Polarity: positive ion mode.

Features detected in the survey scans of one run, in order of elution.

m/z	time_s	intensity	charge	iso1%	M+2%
782.772	1058	1.3e1	-	-	-
273.179	1058	5.3e1	-	-	-
582.607	1058	5.0e1	-	-	-
596.622	1058	5.0e1	-	-	-
638.644	1058	4.6e1	-	-	-
628.590	1058	3.6e1	-	-	-
512.528	1058	2.3e1	-	-	-
681.640	1058	2.1e1	-	-	-
406.348	1058	1.4e1	-	-	-
702.876	1059	4.7e1	-	-	-
623.630	1059	4.1e1	-	-	-
571.481	1059	2.7e1	-	-	-
684.639	1059	2.3e1	-	-	-
537.924	1059	2.2e1	-	-	-
751.530	1059	1.3e1	-	-	-
663.467	1059	1.2e1	-	-	-
568.581	1059	5.7e1	-	-	-
690.662	1059	4.6e1	-	-	-
706.688	1059	4.4e1	-	-	-
519.471	1059	3.0e1	-	-	-
610.461	1059	1.1e1	-	-	-
678.681	1060	5.5e1	-	-	-
610.623	1060	5.3e1	-	-	-
838.834	1060	3.9e1	-	-	-
770.856	1060	3.5e1	-	-	-
583.611	1060	2.5e1	-	-	-
712.692	1060	2.5e1	-	-	-
545.481	1060	2.3e1	-	-	-
699.644	1060	2.3e1	-	-	-
102.093	1060	1.9e1	-	-	-
974.833	1060	1.2e1	-	-	-
619.600	1060	4.3e1	-	-	-
661.637	1060	3.6e1	-	-	-
730.693	1060	3.4e1	-	-	-
587.530	1060	3.1e1	-	-	-
102.132	1060	2.6e1	-	-	-
539.538	1060	2.3e1	-	-	-
629.582	1061	3.9e1	-	-	-
642.603	1061	3.5e1	-	-	-
641.600	1061	2.9e1	-	-	-
551.538	1061	2.8e1	-	-	-
834.733	1061	1.3e1	-	-	-
634.887	1062	5.0e1	-	-	-
602.562	1062	4.9e1	-	-	-
576.560	1062	4.7e1	-	-	-
603.558	1062	4.7e1	-	-	-
670.642	1062	4.1e1	-	-	-
577.541	1062	3.4e1	-	-	-
673.899	1062	2.4e1	-	-	-
741.879	1062	2.4e1	-	-	-
541.554	1062	2.0e1	-	-	-
611.522	1062	1.7e1	-	-	-
590.570	1062	5.2e1	-	-	-
564.551	1062	4.8e1	-	-	-
663.645	1062	4.5e1	-	-	-
635.628	1062	4.4e1	-	-	-
554.579	1062	4.2e1	-	-	-
734.784	1062	3.2e1	-	-	-
687.631	1062	3.0e1	-	-	-
521.484	1062	2.1e1	-	-	-
507.465	1062	1.8e1	-	-	-
511.511	1062	1.8e1	-	-	-
621.613	1063	5.6e1	-	-	-
644.616	1063	5.4e1	-	-	-
575.530	1063	4.2e1	-	-	-
591.570	1063	4.1e1	-	-	-
631.600	1063	4.0e1	-	-	-
706.714	1063	3.9e1	-	-	-
548.522	1063	3.5e1	-	-	-
508.499	1063	2.7e1	-	-	-
532.494	1063	2.1e1	-	-	-
124.088	1063	1.2e1	-	-	-
596.607	1063	5.7e1	-	-	-
565.558	1063	4.9e1	-	-	-
560.519	1063	4.1e1	-	-	-
671.619	1063	3.5e1	-	-	-
549.516	1063	3.3e1	-	-	-
553.556	1063	3.2e1	-	-	-
401.951	1063	3.0e1	-	-	-
573.509	1063	2.9e1	-	-	-
496.492	1063	2.3e1	-	-	-
726.711	1063	1.8e1	-	-	-
595.598	1064	5.3e1	-	-	-
593.587	1064	4.3e1	-	-	-
577.553	1064	3.9e1	-	-	-
702.688	1064	3.7e1	-	-	-
535.505	1064	3.4e1	-	-	-
665.682	1064	3.4e1	-	-	-
685.642	1064	3.2e1	-	-	-
413.276	1064	2.5e1	-	-	-
558.508	1064	2.5e1	-	-	-
637.645	1064	5.3e1	-	-	-
576.553	1064	5.2e1	-	-	-
609.622	1064	4.8e1	-	-	-
658.628	1064	4.5e1	-	-	-
561.519	1064	3.3e1	-	-	-
462.864	1064	2.0e1	-	-	-
660.656	1065	4.9e1	-	-	-
692.697	1065	4.8e1	-	-	-
614.558	1065	4.4e1	-	-	-
